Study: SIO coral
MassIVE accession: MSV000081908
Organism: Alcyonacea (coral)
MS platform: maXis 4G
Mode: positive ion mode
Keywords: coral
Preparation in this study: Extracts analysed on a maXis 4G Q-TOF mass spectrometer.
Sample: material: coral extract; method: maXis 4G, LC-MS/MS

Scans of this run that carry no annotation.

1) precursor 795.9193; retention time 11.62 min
mass/charge | I(rel) (%)
795.9219 | 100
675.8172 | 40
735.8705 | 38
676.8263 | 33
736.8753 | 23
737.8741 | 10
348.3203 | 9
677.8235 | 7
737.7375 | 6
191.1632 | 6
97.1132 | 6
261.3103 | 5
574.6333 | 5
589.0302 | 5
108.1390 | 5
226.1763 | 5
793.8976 | 5
165.1542 | 5
326.4015 | 4
515.5008 | 4
163.2119 | 4
177.2243 | 4

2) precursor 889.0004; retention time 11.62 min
mass/charge | I(rel) (%)
593.5620 | 100
533.5125 | 57
594.5660 | 46
592.5551 | 41
885.9790 | 30
889.0044 | 29
886.9857 | 24
534.5173 | 23
884.9670 | 12
595.5709 | 10
867.9602 | 7
869.9778 | 6
535.5207 | 6
870.9813 | 6
868.9738 | 4
575.5475 | 4
591.5324 | 3
492.4736 | 3
883.9648 | 3
532.5112 | 2
561.5212 | 2
871.9909 | 2

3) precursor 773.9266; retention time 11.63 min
mass/charge | I(rel) (%)
773.9243 | 100
386.4583 | 56
326.4064 | 41
713.8716 | 35
387.4615 | 25
714.8810 | 14
358.3934 | 13
109.1438 | 12
117.1087 | 12
771.0433 | 11
772.0059 | 11
160.1095 | 11
422.5162 | 11
165.1694 | 11
355.4333 | 10
205.2008 | 9
493.5434 | 8
771.9716 | 8
150.1255 | 8
388.4317 | 8
187.1914 | 7

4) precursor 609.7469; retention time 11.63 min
mass/charge | I(rel) (%)
609.7467 | 100
341.3759 | 17
342.3787 | 2
340.3674 | 1
343.3791 | 1

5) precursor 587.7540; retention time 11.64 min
mass/charge | I(rel) (%)
587.7524 | 100
105.0514 | 48
373.4185 | 37
319.3818 | 30
301.3625 | 16
374.4208 | 9
123.0694 | 6
569.7323 | 5
302.3702 | 5
107.0484 | 3
391.4331 | 3
375.4188 | 3
570.7328 | 2
106.0539 | 2
320.3884 | 2
392.4417 | 2
159.0880 | 2
195.1281 | 2
303.3646 | 2
321.3847 | 2
199.2050 | 2
177.1113 | 2

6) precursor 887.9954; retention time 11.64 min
mass/charge | I(rel) (%)
593.5604 | 100
887.9946 | 62
533.5120 | 54
592.5533 | 47
594.5640 | 38
885.9797 | 30
534.5124 | 22
595.5652 | 9
869.9781 | 8
870.9783 | 6
535.5174 | 6
884.9722 | 6
883.9656 | 4
867.9633 | 4
561.5192 | 3
565.5493 | 3
871.9872 | 2
460.4402 | 2
885.8303 | 2
518.5120 | 2
560.5081 | 2
596.5750 | 2

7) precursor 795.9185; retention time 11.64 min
mass/charge | I(rel) (%)
795.9158 | 100
675.8194 | 66
735.8662 | 40
736.8683 | 27
676.8204 | 25
737.8732 | 10
677.8217 | 8
738.8743 | 6
653.8275 | 6
181.1435 | 5
793.8771 | 4
676.9682 | 4
595.0681 | 4
542.0156 | 4
364.6685 | 4
441.4438 | 3
735.7229 | 3
677.7198 | 3
358.3875 | 3
794.0427 | 3
675.6673 | 2
678.8169 | 2

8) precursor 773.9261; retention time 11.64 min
mass/charge | I(rel) (%)
773.9254 | 100
713.8672 | 65
386.4592 | 48
387.4582 | 37
345.4245 | 21
714.8950 | 20
150.1259 | 19
328.4035 | 13
535.5894 | 12
116.1217 | 11
713.7575 | 11
712.8997 | 11
388.4617 | 10

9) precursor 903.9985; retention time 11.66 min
mass/charge | I(rel) (%)
903.9997 | 100
538.5142 | 63
625.5673 | 57
565.5165 | 43
503.4867 | 31
537.5081 | 27
626.5671 | 24
607.5451 | 22
566.5202 | 22
539.5158 | 22
581.5511 | 19
521.5030 | 17
593.5584 | 15
504.4894 | 12
608.5554 | 11
520.4969 | 11
627.5661 | 9
609.5316 | 9
592.5535 | 9
901.9833 | 8
606.5390 | 7
885.9788 | 7

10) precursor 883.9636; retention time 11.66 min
mass/charge | I(rel) (%)
593.5601 | 100
533.5096 | 50
592.5526 | 39
594.5646 | 34
883.9660 | 19
534.5140 | 15
867.9561 | 13
593.4958 | 7
595.5735 | 6
520.4984 | 6
561.5286 | 6
868.9594 | 5
869.9738 | 5
535.5185 | 4
125.9743 | 3
591.5087 | 3
592.4468 | 3
594.7424 | 3
125.1574 | 3
564.5132 | 3
881.9343 | 3
519.5733 | 2

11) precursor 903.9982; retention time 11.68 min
mass/charge | I(rel) (%)
903.9977 | 100
625.5663 | 44
538.5145 | 41
565.5146 | 32
537.5056 | 23
607.5460 | 21
626.5708 | 18
566.5184 | 17
503.4857 | 16
539.5193 | 13
581.5540 | 12
608.5493 | 10
521.5055 | 9
504.4887 | 7
885.9793 | 6
606.5385 | 6
582.5572 | 6
627.5721 | 5
547.4948 | 4
567.5239 | 4
522.5107 | 4
624.5598 | 4

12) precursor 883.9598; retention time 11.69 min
mass/charge | I(rel) (%)
593.5585 | 100
533.5107 | 56
592.5504 | 39
534.5143 | 22
594.5645 | 21
883.9625 | 20
867.9539 | 8
459.4548 | 8
607.5542 | 7
595.5723 | 7
868.9658 | 7
591.5190 | 6
881.9597 | 5
561.5159 | 5
522.4484 | 5
374.3512 | 5
488.4804 | 5
593.4825 | 5
519.4955 | 4
531.4989 | 4
533.4368 | 4
520.4998 | 3

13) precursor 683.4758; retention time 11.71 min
mass/charge | I(rel) (%)
663.7725 | 100
664.7755 | 84
607.6819 | 69
495.5020 | 67
551.5912 | 56
608.6763 | 55
203.2258 | 46
665.7795 | 43
496.5076 | 40
117.1470 | 35
495.4456 | 30
681.7964 | 28
173.1583 | 25
145.1440 | 24
680.8327 | 24
399.4262 | 21
552.5764 | 21
681.9039 | 20
622.7239 | 20
650.7238 | 20
175.2215 | 18
233.2869 | 18

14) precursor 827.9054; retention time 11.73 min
mass/charge | I(rel) (%)
827.9041 | 100
442.4503 | 48
767.8563 | 38
707.8043 | 37
708.8134 | 27
441.4434 | 19
709.8063 | 18
768.8606 | 18
769.8578 | 17
409.4515 | 13
376.4618 | 12
408.4543 | 11
334.3911 | 10
770.8588 | 10
165.1965 | 9
442.4054 | 8
194.1659 | 8
180.1515 | 8
178.1929 | 8
381.3906 | 8
348.3990 | 7
166.1808 | 7

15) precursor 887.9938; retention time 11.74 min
mass/charge | I(rel) (%)
593.5587 | 100
533.5099 | 62
887.9883 | 56
592.5527 | 45
594.5583 | 32
534.5139 | 30
885.9786 | 30
535.5195 | 21
884.9630 | 16
609.5616 | 13
869.9789 | 13
867.9775 | 13
520.4940 | 11
595.5649 | 11
883.9675 | 10
607.5640 | 9
577.5183 | 9
560.5036 | 9
871.9996 | 8
870.9716 | 8
460.4498 | 8
827.9125 | 7

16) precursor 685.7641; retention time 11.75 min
mass/charge | I(rel) (%)
685.7637 | 100
665.7871 | 3
496.5058 | 3
497.5047 | 3
664.7745 | 2
101.1200 | 2
440.4153 | 2
157.1968 | 2
233.2931 | 2
573.7882 | 2
115.1355 | 1
439.4068 | 1
457.4953 | 1
608.6849 | 1
496.4539 | 1
197.2112 | 1
505.5699 | 1
682.8337 | 1
498.5268 | 1

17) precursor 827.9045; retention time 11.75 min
mass/charge | I(rel) (%)
827.9058 | 100
767.8578 | 52
707.8030 | 49
442.4526 | 40
376.4602 | 21
768.8620 | 18
441.4418 | 17
708.8052 | 13
348.3997 | 13
769.8520 | 12
443.4579 | 12
408.4515 | 11
709.8030 | 10
386.4518 | 10
770.8629 | 10
226.1563 | 9
213.1480 | 7
194.1784 | 7
382.4009 | 5
444.4482 | 5
358.4018 | 5
166.1722 | 5

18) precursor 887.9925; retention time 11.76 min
mass/charge | I(rel) (%)
593.5579 | 100
594.5625 | 59
533.5104 | 57
887.9905 | 43
592.5500 | 40
534.5147 | 27
884.9617 | 25
885.9764 | 25
595.5682 | 21
883.9595 | 16
867.9484 | 6
869.9581 | 6
549.5141 | 5
561.5237 | 5
535.5208 | 5
886.0916 | 5
459.4330 | 5
517.4630 | 5
519.4833 | 4
870.9832 | 4
607.5499 | 4
593.4719 | 4

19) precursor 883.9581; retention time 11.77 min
mass/charge | I(rel) (%)
593.5571 | 100
592.5502 | 44
594.5607 | 42
533.5089 | 35
883.9580 | 30
534.5148 | 9
595.5652 | 5
592.4725 | 4
869.9708 | 4
575.5303 | 4
867.9576 | 4
593.4582 | 4
592.4918 | 3
535.5133 | 3
533.4176 | 3
591.5417 | 3
459.4363 | 3
593.8712 | 3
880.9670 | 3
767.8398 | 2
217.2097 | 2
515.4941 | 2

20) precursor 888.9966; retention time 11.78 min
mass/charge | I(rel) (%)
593.5586 | 100
594.5619 | 50
533.5074 | 40
885.9733 | 39
592.5523 | 32
888.9960 | 29
886.9806 | 28
534.5109 | 16
884.9645 | 14
595.5675 | 11
596.5717 | 6
594.4923 | 6
517.5066 | 4
459.4344 | 4
507.4856 | 4
532.5071 | 4
886.0727 | 4
561.5227 | 3
609.5526 | 3
549.5087 | 3
883.9410 | 3
885.1420 | 3

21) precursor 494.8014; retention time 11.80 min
mass/charge | I(rel) (%)
494.8013 | 100
156.1709 | 4
275.3313 | 4

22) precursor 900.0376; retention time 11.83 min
mass/charge | I(rel) (%)
625.5604 | 100
675.6434 | 66
565.5137 | 59
621.6041 | 50
900.0330 | 48
563.5381 | 41
538.5170 | 40
607.5494 | 38
520.4972 | 37
515.4789 | 34
533.5057 | 32
575.5386 | 32
606.5708 | 32
622.6068 | 30
503.4811 | 27
593.5704 | 27
535.5185 | 27
566.4949 | 27
522.5190 | 26
521.5001 | 26
539.5121 | 24
624.5625 | 24

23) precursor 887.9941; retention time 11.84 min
mass/charge | I(rel) (%)
887.9926 | 100
591.5437 | 86
609.5620 | 46
592.5480 | 41
531.4926 | 28
593.5560 | 21
549.5112 | 19
610.5661 | 19
559.5002 | 17
608.5546 | 14
532.4959 | 13
560.5034 | 10
594.5581 | 7
550.5148 | 7
548.5027 | 6
533.5074 | 5
503.4849 | 5
869.9751 | 5
515.4905 | 5
536.4962 | 5
885.9753 | 5
870.9764 | 3

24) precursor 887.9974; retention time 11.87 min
mass/charge | I(rel) (%)
591.5461 | 100
887.9963 | 86
609.5645 | 52
592.5501 | 36
531.4948 | 30
549.5148 | 20
559.5027 | 19
608.5557 | 17
610.5679 | 16
593.5538 | 12
532.4988 | 10
550.5165 | 8
560.5076 | 8
548.5048 | 7
515.4908 | 5
869.9778 | 5
590.5359 | 4
533.5040 | 4
870.9825 | 4
611.5709 | 3
503.4869 | 3
536.4995 | 3

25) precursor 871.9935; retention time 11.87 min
mass/charge | I(rel) (%)
593.5607 | 100
871.9924 | 72
533.5078 | 41
592.5497 | 35
591.5487 | 33
594.5670 | 32
869.9755 | 22
460.4424 | 10
534.5176 | 8
564.5419 | 8
593.4915 | 7
565.5565 | 7
208.1622 | 6
535.5317 | 6
595.5615 | 6
547.9819 | 5
592.3575 | 5
520.5045 | 5
594.7524 | 4

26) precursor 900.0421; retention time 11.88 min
mass/charge | I(rel) (%)
575.5408 | 100
661.6199 | 77
515.4912 | 64
869.9768 | 36
591.5468 | 26
576.5463 | 21
473.4601 | 19
662.6223 | 18
492.4909 | 17
870.9848 | 16
520.4985 | 15
491.4572 | 15
551.4967 | 15
487.4778 | 15
547.5361 | 14
625.5665 | 14
538.5205 | 13
660.6100 | 13
871.9590 | 13
593.5632 | 12
459.4355 | 11
886.9827 | 11

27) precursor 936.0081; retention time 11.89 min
mass/charge | I(rel) (%)
936.0069 | 100
534.5192 | 64
579.5410 | 54
504.4939 | 36
535.5248 | 33
580.5472 | 30
503.4873 | 27
638.5836 | 17
493.4626 | 16
667.5986 | 15
552.5069 | 14
465.4566 | 13
551.5269 | 13
639.5878 | 12
551.4985 | 12
448.4425 | 10
507.5208 | 9
476.4849 | 9
506.5099 | 9
505.5002 | 9
565.5169 | 8
607.5478 | 8

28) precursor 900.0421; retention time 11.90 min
mass/charge | I(rel) (%)
575.5441 | 100
661.6226 | 99
515.4922 | 48
473.4612 | 20
662.6255 | 17
547.5362 | 16
660.6148 | 15
869.9771 | 14
516.4962 | 13
591.5437 | 13
576.5484 | 12
593.5621 | 11
885.9739 | 10
520.4995 | 9
871.9561 | 9
460.4445 | 8
459.4410 | 8
870.9823 | 7
886.9847 | 7
551.4940 | 7
625.5657 | 6
592.5498 | 5

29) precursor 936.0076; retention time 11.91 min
mass/charge | I(rel) (%)
936.0089 | 100
579.5407 | 54
534.5197 | 49
503.4864 | 33
504.4943 | 30
580.5433 | 23
535.5274 | 22
465.4546 | 16
551.5255 | 16
638.5872 | 14
552.5052 | 14
476.4837 | 12
505.4944 | 12
667.5980 | 11
477.4926 | 8
625.5666 | 8
565.5168 | 7
493.4645 | 7
608.5510 | 7
466.4551 | 7
581.5511 | 7
448.4401 | 7

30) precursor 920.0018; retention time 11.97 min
mass/charge | I(rel) (%)
920.0002 | 100
578.5657 | 20
563.5356 | 17
477.4936 | 15
506.5093 | 13
518.4808 | 13
491.4814 | 12
622.5773 | 11
535.5222 | 9
536.4987 | 9
604.5597 | 9
519.5234 | 8
535.4981 | 8
651.5967 | 8
564.5410 | 7
579.5688 | 7
478.4974 | 6
591.5426 | 6
492.4834 | 6
503.4863 | 6
605.5610 | 6
549.5127 | 5

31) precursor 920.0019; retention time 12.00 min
mass/charge | I(rel) (%)
920.0014 | 100
563.5358 | 19
578.5652 | 18
506.5086 | 15
491.4791 | 14
518.4791 | 13
536.4988 | 12
477.4936 | 12
622.5777 | 10
535.4987 | 10
604.5568 | 10
651.5941 | 8
591.5429 | 8
519.5227 | 8
564.5401 | 7
507.5147 | 7
579.5731 | 6
549.5134 | 6
623.5817 | 6
478.4971 | 6
901.9796 | 6
503.4856 | 5

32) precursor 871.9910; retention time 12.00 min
mass/charge | I(rel) (%)
593.5586 | 100
591.5446 | 75
533.5106 | 56
869.9750 | 55
871.9917 | 53
592.5513 | 48
594.5603 | 42
534.5112 | 13
595.5648 | 10
594.6339 | 9
592.4684 | 9
594.5101 | 9
870.1106 | 7
532.4969 | 7
868.1149 | 6
533.4630 | 5

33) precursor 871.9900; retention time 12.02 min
mass/charge | I(rel) (%)
593.5623 | 100
591.5421 | 58
592.5500 | 47
871.9889 | 41
869.9736 | 28
594.5693 | 14
533.5090 | 13
595.5665 | 10
870.1683 | 7
516.4989 | 7
808.9983 | 6
597.5508 | 5
534.5154 | 5
594.5031 | 5
867.9860 | 5
519.4687 | 4
815.1010 | 4

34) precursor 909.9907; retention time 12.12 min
mass/charge | I(rel) (%)
906.0058 | 100
521.4983 | 65
907.0082 | 61
520.4956 | 35
522.5026 | 33
462.4500 | 30
905.0004 | 27
461.4495 | 26
493.4945 | 22
460.4463 | 20
607.5775 | 18
592.5424 | 17
909.9910 | 16
555.5040 | 14
593.5565 | 14
608.5834 | 14
887.9872 | 13
577.5455 | 12
549.5400 | 11
492.4909 | 11
828.9394 | 11
609.5894 | 11

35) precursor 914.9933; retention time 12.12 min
mass/charge | I(rel) (%)
591.5453 | 100
551.5347 | 31
531.4917 | 22
677.6171 | 21
592.5539 | 21
552.5382 | 16
559.5009 | 15
593.5637 | 13
901.9808 | 12
659.5975 | 12
503.4869 | 11
547.4997 | 10
502.4700 | 9
476.4886 | 9
556.5032 | 9
533.5198 | 8
594.5604 | 8
501.4823 | 7
557.4816 | 7
832.9480 | 7
914.9827 | 7
516.4946 | 7

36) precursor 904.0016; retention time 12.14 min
mass/charge | I(rel) (%)
904.0015 | 100
520.4976 | 65
606.5771 | 28
460.4478 | 19
492.4888 | 18
519.4891 | 18
521.5012 | 16
635.5933 | 9
505.4670 | 8
548.5408 | 8
607.5793 | 8
461.4511 | 7
493.4925 | 7
593.5615 | 6
886.9858 | 5
547.5335 | 5
506.4716 | 4
575.5423 | 4
703.6857 | 4
533.5097 | 4
459.4388 | 4
636.5963 | 3

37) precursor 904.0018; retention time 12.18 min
mass/charge | I(rel) (%)
904.0015 | 100
520.4971 | 38
606.5765 | 20
492.4890 | 16
460.4478 | 16
519.4893 | 14
521.5007 | 11
635.5923 | 8
607.5797 | 8
505.4665 | 7
461.4522 | 6
548.5419 | 6
493.4931 | 5
593.5621 | 5
886.9866 | 5
547.5331 | 4
575.5416 | 4
885.9794 | 4
515.4937 | 3
533.5114 | 3
459.4389 | 3
703.6880 | 3

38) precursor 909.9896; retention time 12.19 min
mass/charge | I(rel) (%)
906.0073 | 100
521.5002 | 51
907.0131 | 37
520.4941 | 28
522.5059 | 24
905.0024 | 24
631.5590 | 24
632.5565 | 18
493.4902 | 18
909.9878 | 17
461.4521 | 17
462.4554 | 16
494.4981 | 16
607.5778 | 16
608.5849 | 13
908.0123 | 13
492.4870 | 12
581.4917 | 11
460.4467 | 11
550.5492 | 10
555.5029 | 9
523.5054 | 9

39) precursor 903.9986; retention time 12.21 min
mass/charge | I(rel) (%)
903.9979 | 100
520.4953 | 33
606.5750 | 17
661.6196 | 15
492.4888 | 14
575.5406 | 14
519.4875 | 14
460.4457 | 13
521.4988 | 9
576.5439 | 6
515.4896 | 6
607.5780 | 6
662.6237 | 6
548.5371 | 6
461.4495 | 5
505.4650 | 5
593.5590 | 5
886.9865 | 5
493.4896 | 4
635.5899 | 4
459.4377 | 4
547.5314 | 4

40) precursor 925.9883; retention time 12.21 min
mass/charge | I(rel) (%)
925.9854 | 100
542.4857 | 29
683.6202 | 29
527.4544 | 26
922.0061 | 25
908.9868 | 24
597.5303 | 24
907.9832 | 21
541.4891 | 16
543.4891 | 15
555.5055 | 14
684.6142 | 14
923.9949 | 14
528.4672 | 13
685.6098 | 13
658.5862 | 11
682.6013 | 10
657.5883 | 10
540.4997 | 9
478.4698 | 8
576.6880 | 8
600.5410 | 8

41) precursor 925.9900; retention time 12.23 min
mass/charge | I(rel) (%)
683.6134 | 100
925.9842 | 71
597.5333 | 42
684.6186 | 41
907.9680 | 28
685.6169 | 24
542.4760 | 18
657.5976 | 17
539.5020 | 16
598.5281 | 15
921.0127 | 13
908.9738 | 13
527.4564 | 13
540.5021 | 12
682.6045 | 12
658.5883 | 11
593.5569 | 11
609.5614 | 11
145.1560 | 10
570.5329 | 10
599.5350 | 10
460.4457 | 10

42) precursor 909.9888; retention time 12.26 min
mass/charge | I(rel) (%)
906.0056 | 100
663.6268 | 64
662.6253 | 50
907.0073 | 46
577.5484 | 37
576.5467 | 36
905.0037 | 28
661.6182 | 18
516.4954 | 18
664.6320 | 17
909.9963 | 14
575.5425 | 14
631.5570 | 14
548.5387 | 14
517.5024 | 13
521.5003 | 13
908.0097 | 12
594.5641 | 12
460.4433 | 11
578.5515 | 10
475.4645 | 10
518.5056 | 9

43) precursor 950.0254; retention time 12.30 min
mass/charge | I(rel) (%)
950.0255 | 100
534.5159 | 98
593.5595 | 79
535.5206 | 34
503.4891 | 27
505.4955 | 24
504.4911 | 21
476.4857 | 20
594.5620 | 20
462.4630 | 15
506.5092 | 15
565.5116 | 14
448.4381 | 13
595.5657 | 13
639.5870 | 12
622.5840 | 12
681.6150 | 12
653.6027 | 11
579.5359 | 11
536.5239 | 10
507.4812 | 10
623.5754 | 10

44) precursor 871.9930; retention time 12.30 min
mass/charge | I(rel) (%)
593.5577 | 100
871.9923 | 94
592.5507 | 61
533.5109 | 59
594.5647 | 29
534.5131 | 22
595.5714 | 11
594.4961 | 9
459.4356 | 8
521.5049 | 8
492.4995 | 6
535.5190 | 6
532.5020 | 5
593.4561 | 5

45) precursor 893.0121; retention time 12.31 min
mass/charge | I(rel) (%)
889.0004 | 100
890.0037 | 58
891.0056 | 13
887.9949 | 6
828.9495 | 5
829.9548 | 3
594.5638 | 3
516.4957 | 3
576.5461 | 3
575.5434 | 2
593.5541 | 2
827.9455 | 1
610.5667 | 1
810.9224 | 1
517.5006 | 1
533.5076 | 1
577.5500 | 1

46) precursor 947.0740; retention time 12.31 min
mass/charge | I(rel) (%)
534.5151 | 100
593.5632 | 43
504.4930 | 35
503.4848 | 32
535.5237 | 25
594.5677 | 21
505.4930 | 19
681.6183 | 15
621.5775 | 15
480.4615 | 14
637.5759 | 13
566.5117 | 12
639.5891 | 12
622.5774 | 11
462.4628 | 11
502.4671 | 11
565.5208 | 10
579.5326 | 10
476.4844 | 10
479.4686 | 10
873.9703 | 10
653.6119 | 9

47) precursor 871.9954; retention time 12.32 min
mass/charge | I(rel) (%)
593.5614 | 100
871.9944 | 76
533.5110 | 48
592.5536 | 39
594.5650 | 34
534.5153 | 17
595.5685 | 7
535.5167 | 4
520.4978 | 3
459.4364 | 2
596.5722 | 2
519.4862 | 2
531.4941 | 1
548.5391 | 1
536.5146 | 1
566.5543 | 1
460.4424 | 1
492.4875 | 1
521.4865 | 1
561.5193 | 1

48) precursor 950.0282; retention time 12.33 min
mass/charge | I(rel) (%)
950.0286 | 100
534.5192 | 78
593.5618 | 70
535.5241 | 44
504.4958 | 35
948.0792 | 23
594.5615 | 22
503.4855 | 21
669.6447 | 19
621.5685 | 16
479.4780 | 15
507.4914 | 15
595.5687 | 13
609.5957 | 12
461.4609 | 11
652.5995 | 11
506.5084 | 11
874.9896 | 11
506.4709 | 10
476.4984 | 10
477.4805 | 9
480.4804 | 9

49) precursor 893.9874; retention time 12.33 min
mass/charge | I(rel) (%)
890.0059 | 100
539.5023 | 56
891.0091 | 54
888.9999 | 22
540.5054 | 17
893.9830 | 15
892.0144 | 11
829.9472 | 11
474.4639 | 6
611.5679 | 5
828.9410 | 5
615.5526 | 5
595.5804 | 5
888.9282 | 5
541.4992 | 4
577.5563 | 4
889.8687 | 4
489.4976 | 4
549.5392 | 4
830.9692 | 4
594.5690 | 4
593.5581 | 3

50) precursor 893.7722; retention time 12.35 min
mass/charge | I(rel) (%)
539.3734 | 100
540.3746 | 37
889.7911 | 33
893.7723 | 21
890.7961 | 16
541.3790 | 10
888.7907 | 7
594.4229 | 5
829.7585 | 4
542.3545 | 4
891.8046 | 3
517.3963 | 3
615.4104 | 3
538.3688 | 3
610.4177 | 3
550.3851 | 3
595.4325 | 3
540.0287 | 2
830.7749 | 2
539.2596 | 2
561.3876 | 2
510.3562 | 2

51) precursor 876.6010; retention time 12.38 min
mass/charge | I(rel) (%)
872.5764 | 100
594.2781 | 80
593.2745 | 79
873.5802 | 64
534.2585 | 42
595.2819 | 32
533.2545 | 31
592.2691 | 21
874.5867 | 19
535.2582 | 17
871.5738 | 12
596.2798 | 11
460.2201 | 7
597.2959 | 4
565.2413 | 4
872.4472 | 4
461.2371 | 3
536.2575 | 3
593.1093 | 3
520.2505 | 2
459.2197 | 2
535.1500 | 2
